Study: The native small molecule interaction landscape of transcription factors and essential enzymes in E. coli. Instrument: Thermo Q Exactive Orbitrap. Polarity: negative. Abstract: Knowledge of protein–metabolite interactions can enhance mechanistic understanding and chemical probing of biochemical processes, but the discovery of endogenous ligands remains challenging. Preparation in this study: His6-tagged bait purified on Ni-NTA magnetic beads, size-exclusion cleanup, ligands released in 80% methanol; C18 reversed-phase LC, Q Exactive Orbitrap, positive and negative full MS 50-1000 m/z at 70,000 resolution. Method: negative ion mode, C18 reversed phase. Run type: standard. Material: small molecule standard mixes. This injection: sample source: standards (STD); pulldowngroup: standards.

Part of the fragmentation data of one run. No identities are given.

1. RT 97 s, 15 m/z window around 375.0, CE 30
• [51.9152, 0.60]
• [58.6392, 0.57]
• [65.0577, 0.61]
• [80.6510, 0.64]
• [87.3326, 0.69]
• [89.7182, 0.61]
• [91.7554, 1.00]
• [95.8304, 0.63]
• [122.4263, 0.75]
• [131.7754, 0.71]
• [137.2458, 0.71]
• [143.1156, 0.72]
• [143.3283, 0.72]
• [146.9601, 0.73]
• [156.2232, 0.71]
• [178.8078, 0.75]
• [320.8514, 0.98]

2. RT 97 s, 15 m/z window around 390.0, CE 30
• [57.2122, 0.51]
• [88.2895, 0.58]
• [91.7556, 1.00]
• [116.8028, 0.66]
• [134.4643, 0.65]
• [145.8690, 0.60]
• [146.9607, 0.81]
• [166.3106, 0.77]
• [195.0662, 0.66]
• [330.8756, 0.67]

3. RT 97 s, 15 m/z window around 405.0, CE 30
• [53.0629, 0.48]
• [53.4538, 0.51]
• [55.3470, 0.55]
• [55.7060, 0.47]
• [56.0757, 0.47]
• [66.4871, 0.60]
• [83.0601, 0.54]
• [87.8132, 0.61]
• [95.2058, 0.68]
• [145.4314, 0.58]
• [146.9600, 0.75]
• [148.9563, 1.00]
• [202.1314, 0.60]
• [222.9244, 0.65]
• [235.1628, 0.65]
• [339.5202, 0.68]

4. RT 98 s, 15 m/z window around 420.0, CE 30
• [70.5223, 0.44]
• [90.1938, 0.50]
• [91.7552, 1.00]
• [98.1922, 0.47]
• [121.0340, 0.56]
• [146.9601, 0.65]
• [174.9545, 0.87]
• [175.0228, 0.54]
• [216.4219, 0.60]
• [275.3003, 0.47]

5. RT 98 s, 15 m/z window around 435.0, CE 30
• [82.8543, 0.40]
• [83.1205, 0.43]
• [86.5827, 0.43]
• [146.9604, 1.00]
• [174.9551, 0.96]
• [183.1906, 0.45]
• [183.7951, 0.54]
• [208.4650, 0.54]
• [215.5166, 0.43]
• [224.1650, 0.49]

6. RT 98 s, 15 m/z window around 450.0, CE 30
• [67.1612, 0.82]
• [77.5117, 0.73]
• [80.8723, 0.91]
• [129.9121, 0.88]
• [185.4240, 0.90]
• [203.0027, 0.91]
• [361.6842, 1.00]
• [437.3767, 0.99]

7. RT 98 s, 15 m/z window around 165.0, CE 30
• [74.0233, 0.05]
• [95.0125, 0.04]
• [102.9873, 0.06]
• [115.0751, 0.13]
• [116.9272, 0.09]
• [128.1069, 0.04]
• [130.0860, 1.00]
• [130.9823, 0.07]
• [132.8665, 0.03]
• [134.8641, 0.03]
• [136.9312, 0.10]
• [138.9281, 0.04]
• [154.9463, 0.05]
• [159.0651, 0.04]
• [160.8409, 0.27]
• [162.8380, 0.28]
• [163.8391, 0.11]
• [164.8353, 0.11]

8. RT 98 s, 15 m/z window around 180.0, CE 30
• [90.9697, 0.02]
• [90.9966, 0.03]
• [118.9649, 0.58]
• [131.0897, 0.04]
• [134.9866, 0.05]
• [141.8668, 0.02]
• [144.8701, 0.02]
• [146.9599, 1.00]
• [147.9635, 0.02]
• [150.9527, 0.02]
• [154.9463, 0.14]
• [155.9460, 0.02]
• [156.9427, 0.02]
• [172.8294, 0.04]
• [174.8273, 0.03]
• [174.9551, 0.06]
• [177.0181, 0.05]
• [177.9020, 0.03]

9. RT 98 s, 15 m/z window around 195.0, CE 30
• [59.0124, 0.15]
• [61.9868, 0.13]
• [79.9558, 0.07]
• [100.0756, 0.09]
• [102.0546, 0.36]
• [128.0340, 0.34]
• [135.0437, 0.07]
• [139.1117, 0.15]
• [150.9142, 0.27]
• [153.9126, 0.10]
• [158.8457, 0.07]
• [160.8409, 1.00]
• [162.8380, 0.94]
• [164.8350, 0.29]
• [168.9252, 0.07]
• [170.9362, 0.11]
• [188.0558, 0.11]
• [194.9053, 0.10]

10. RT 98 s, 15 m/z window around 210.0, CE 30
• [79.9558, 0.09]
• [127.8683, 0.08]
• [143.0483, 0.17]
• [144.0080, 0.26]
• [152.9703, 0.13]
• [157.8617, 0.10]
• [162.9545, 0.12]
• [177.9017, 0.37]
• [180.9649, 1.00]
• [181.9652, 0.14]
• [182.9622, 0.23]
• [185.0287, 0.08]
• [186.9131, 0.14]
• [186.9907, 0.21]
• [188.9105, 0.09]
• [197.9907, 0.20]
• [204.0291, 0.09]
• [207.0114, 0.44]

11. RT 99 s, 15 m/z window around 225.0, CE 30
• [118.9651, 0.08]
• [138.9635, 0.16]
• [152.9326, 0.06]
• [178.9316, 0.26]
• [182.9536, 0.28]
• [183.1377, 0.07]
• [184.8758, 0.33]
• [184.9493, 0.08]
• [186.8730, 0.11]
• [194.9030, 0.06]
• [196.9427, 1.00]
• [198.9392, 0.14]
• [201.0076, 0.21]
• [202.8857, 0.28]
• [204.8839, 0.09]
• [219.8446, 0.07]
• [221.8419, 0.12]
• [224.9382, 0.10]

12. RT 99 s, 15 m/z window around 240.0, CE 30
• [58.0284, 0.21]
• [87.0073, 0.36]
• [116.9272, 0.48]
• [118.9652, 0.21]
• [130.0862, 0.28]
• [146.9602, 0.32]
• [150.9144, 1.00]
• [153.9127, 0.29]
• [168.0769, 0.25]
• [168.9250, 0.30]
• [172.0965, 0.31]
• [194.9054, 0.20]
• [194.9268, 0.45]
• [196.9418, 0.21]
• [212.0775, 0.21]
• [212.9162, 0.23]
• [212.9379, 0.28]
• [226.8768, 0.24]

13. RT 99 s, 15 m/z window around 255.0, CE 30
• [79.9561, 0.07]
• [91.7553, 0.06]
• [104.9829, 0.07]
• [130.9823, 0.08]
• [146.9602, 0.19]
• [174.9553, 0.07]
• [210.9041, 0.38]
• [212.9001, 0.29]
• [214.9265, 0.09]
• [219.8448, 1.00]
• [221.8417, 0.70]
• [222.9244, 0.07]
• [223.8391, 0.16]
• [228.0551, 0.15]
• [232.9464, 0.13]
• [238.8989, 0.31]
• [238.9217, 0.07]
• [255.2332, 0.21]

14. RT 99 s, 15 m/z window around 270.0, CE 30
• [53.3466, 0.10]
• [62.8153, 0.10]
• [78.2517, 0.13]
• [98.2474, 0.11]
• [118.9651, 0.31]
• [136.9312, 0.12]
• [138.9275, 0.13]
• [146.9600, 1.00]
• [154.5231, 0.10]
• [164.9258, 0.18]
• [174.9551, 0.40]
• [180.9553, 0.18]
• [189.1476, 0.12]
• [192.9324, 0.13]
• [211.9860, 0.14]
• [220.9281, 0.13]
• [221.8423, 0.15]
• [248.9243, 0.12]

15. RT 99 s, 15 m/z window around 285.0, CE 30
• [74.0233, 0.13]
• [108.9356, 0.14]
• [118.9645, 0.25]
• [120.9608, 0.47]
• [130.0859, 0.17]
• [130.9824, 0.60]
• [136.9314, 0.19]
• [146.9598, 1.00]
• [148.9561, 0.34]
• [172.0959, 0.15]
• [174.9546, 0.76]
• [212.0775, 0.49]
• [214.9258, 0.39]
• [216.9206, 0.20]
• [226.8771, 0.22]
• [240.0730, 0.54]
• [246.0211, 0.46]
• [278.9105, 0.14]

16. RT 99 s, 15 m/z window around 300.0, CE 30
• [91.7617, 0.05]
• [105.7291, 0.05]
• [106.6402, 0.05]
• [118.9650, 0.13]
• [130.0859, 0.35]
• [136.9313, 0.05]
• [138.9286, 0.05]
• [146.9600, 1.00]
• [164.9270, 0.07]
• [172.0970, 0.12]
• [174.9548, 0.69]
• [191.1879, 0.04]
• [214.9262, 0.23]
• [228.0547, 0.54]
• [232.9373, 0.07]
• [256.0497, 0.95]
• [257.0539, 0.05]
• [278.9424, 0.06]

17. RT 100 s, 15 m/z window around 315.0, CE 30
• [60.8728, 0.23]
• [90.7734, 0.21]
• [98.0582, 0.21]
• [104.4968, 0.24]
• [119.2642, 0.21]
• [119.8769, 0.21]
• [144.0454, 0.23]
• [146.9599, 1.00]
• [170.1046, 0.26]
• [174.9556, 0.54]
• [189.6516, 0.26]
• [281.6211, 0.34]
• [288.8815, 0.67]
• [290.8769, 0.40]

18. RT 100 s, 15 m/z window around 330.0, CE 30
• [58.2325, 0.36]
• [63.6103, 0.33]
• [149.4654, 0.42]
• [160.8410, 0.95]
• [162.8382, 1.00]
• [164.8360, 0.54]
• [257.1099, 0.40]
• [293.0698, 0.42]

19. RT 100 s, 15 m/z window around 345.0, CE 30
• [50.2294, 0.60]
• [54.1445, 0.64]
• [62.1696, 0.68]
• [63.7867, 0.57]
• [66.6343, 0.62]
• [68.7113, 1.00]
• [107.7561, 0.78]
• [145.4858, 0.93]
• [146.9603, 0.97]
• [166.9094, 0.80]
• [264.3113, 0.85]
• [266.9365, 0.90]
• [287.0816, 0.82]

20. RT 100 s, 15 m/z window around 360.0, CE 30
• [59.0125, 0.53]
• [63.1165, 0.46]
• [88.8260, 0.51]
• [129.4911, 0.62]
• [130.0866, 0.58]
• [136.9669, 0.50]
• [146.7588, 0.50]
• [163.8802, 0.57]
• [195.1708, 0.59]
• [196.9430, 0.58]
• [216.7058, 0.54]
• [223.5254, 0.58]
• [228.0545, 0.84]
• [230.2915, 0.56]
• [256.0497, 0.93]
• [264.9019, 1.00]
• [326.9010, 0.81]
• [357.1034, 0.92]

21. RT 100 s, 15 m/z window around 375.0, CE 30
• [57.5190, 0.84]
• [68.2926, 0.75]
• [77.6653, 0.73]
• [100.7861, 0.86]
• [128.7472, 0.79]
• [131.2437, 0.83]
• [170.9402, 1.00]
• [255.4136, 0.90]

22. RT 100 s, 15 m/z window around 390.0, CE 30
• [51.3148, 0.36]
• [52.2735, 0.34]
• [52.7371, 0.32]
• [58.6649, 0.39]
• [66.3951, 0.40]
• [67.1259, 0.32]
• [76.6880, 0.34]
• [91.7618, 0.84]
• [127.1326, 0.43]
• [141.3752, 0.44]
• [160.1373, 0.40]
• [165.3966, 0.40]
• [228.0553, 1.00]

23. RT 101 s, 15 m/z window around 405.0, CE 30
• [57.7466, 0.63]
• [81.0132, 0.66]
• [101.0595, 0.62]
• [104.1753, 0.74]
• [160.9585, 0.76]
• [200.7446, 0.84]
• [228.0557, 1.00]
• [251.2340, 0.76]
• [343.1617, 0.81]

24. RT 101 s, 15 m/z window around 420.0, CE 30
• [67.5896, 0.49]
• [91.7565, 0.61]
• [92.3768, 0.55]
• [103.2392, 0.52]
• [130.0864, 0.65]
• [146.9600, 0.77]
• [161.4095, 0.74]
• [173.5628, 0.53]
• [174.9560, 1.00]
• [245.4055, 0.61]
• [246.0204, 0.85]
• [248.0184, 0.57]
• [344.8919, 0.63]

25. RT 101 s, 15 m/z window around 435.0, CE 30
• [51.5509, 0.15]
• [63.5326, 0.17]
• [73.5901, 0.16]
• [91.7616, 0.36]
• [92.2755, 0.19]
• [95.1959, 0.19]
• [96.9681, 0.19]
• [109.8538, 0.19]
• [118.9645, 0.21]
• [130.0861, 0.41]
• [146.9606, 0.27]
• [174.9544, 0.28]
• [228.0542, 1.00]
• [228.2619, 0.19]
• [256.0509, 0.58]
• [377.1757, 0.21]
• [383.1464, 0.26]
• [386.0051, 0.23]

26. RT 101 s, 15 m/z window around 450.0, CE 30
• [51.1122, 0.76]
• [55.0997, 0.73]
• [56.2286, 0.72]
• [59.4045, 0.72]
• [60.0475, 0.79]
• [62.1780, 0.80]
• [70.0712, 0.78]
• [72.6972, 0.82]
• [75.4087, 0.67]
• [83.7945, 0.80]
• [104.7804, 1.00]
• [119.0620, 0.83]
• [126.7094, 0.89]
• [161.6836, 0.84]
• [207.9699, 0.77]

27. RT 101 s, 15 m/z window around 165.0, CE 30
• [58.0284, 0.01]
• [115.0752, 0.01]
• [116.9272, 0.01]
• [128.1069, 0.03]
• [130.0861, 1.00]
• [160.8411, 0.03]
• [162.8380, 0.03]
• [163.8392, 0.02]
• [164.8356, 0.01]

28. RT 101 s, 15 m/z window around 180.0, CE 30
• [90.9699, 0.03]
• [90.9966, 0.03]
• [118.9649, 0.54]
• [130.0861, 0.17]
• [131.0896, 0.43]
• [132.0911, 0.03]
• [134.9866, 0.04]
• [141.8669, 0.04]
• [146.9600, 1.00]
• [147.9636, 0.03]
• [150.9530, 0.03]
• [154.9464, 0.15]
• [172.8295, 0.05]
• [173.1005, 0.07]
• [174.8280, 0.04]
• [174.9550, 0.06]
• [177.0181, 0.08]
• [177.9018, 0.04]

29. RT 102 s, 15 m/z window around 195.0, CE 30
• [59.0124, 0.13]
• [61.9869, 0.23]
• [79.9558, 0.09]
• [102.0545, 0.30]
• [128.0339, 0.29]
• [139.1114, 0.18]
• [143.8643, 0.07]
• [144.0654, 0.07]
• [144.8648, 0.07]
• [150.9143, 0.25]
• [153.9124, 0.08]
• [160.8409, 1.00]
• [162.8379, 0.80]
• [164.8345, 0.30]
• [168.9615, 0.08]
• [170.9363, 0.08]
• [188.0564, 0.10]
• [194.9047, 0.09]

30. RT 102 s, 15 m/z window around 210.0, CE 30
• [79.9557, 0.11]
• [125.8718, 0.16]
• [134.9593, 0.10]
• [142.9234, 0.13]
• [143.0488, 0.12]
• [144.0072, 0.32]
• [152.9704, 0.13]
• [157.8616, 0.19]
• [162.9545, 0.15]
• [177.9020, 0.76]
• [180.9648, 1.00]
• [181.9659, 0.19]
• [182.9625, 0.17]
• [186.9135, 0.16]
• [186.9916, 0.24]
• [197.9905, 0.31]
• [204.0296, 0.17]
• [207.0113, 0.49]
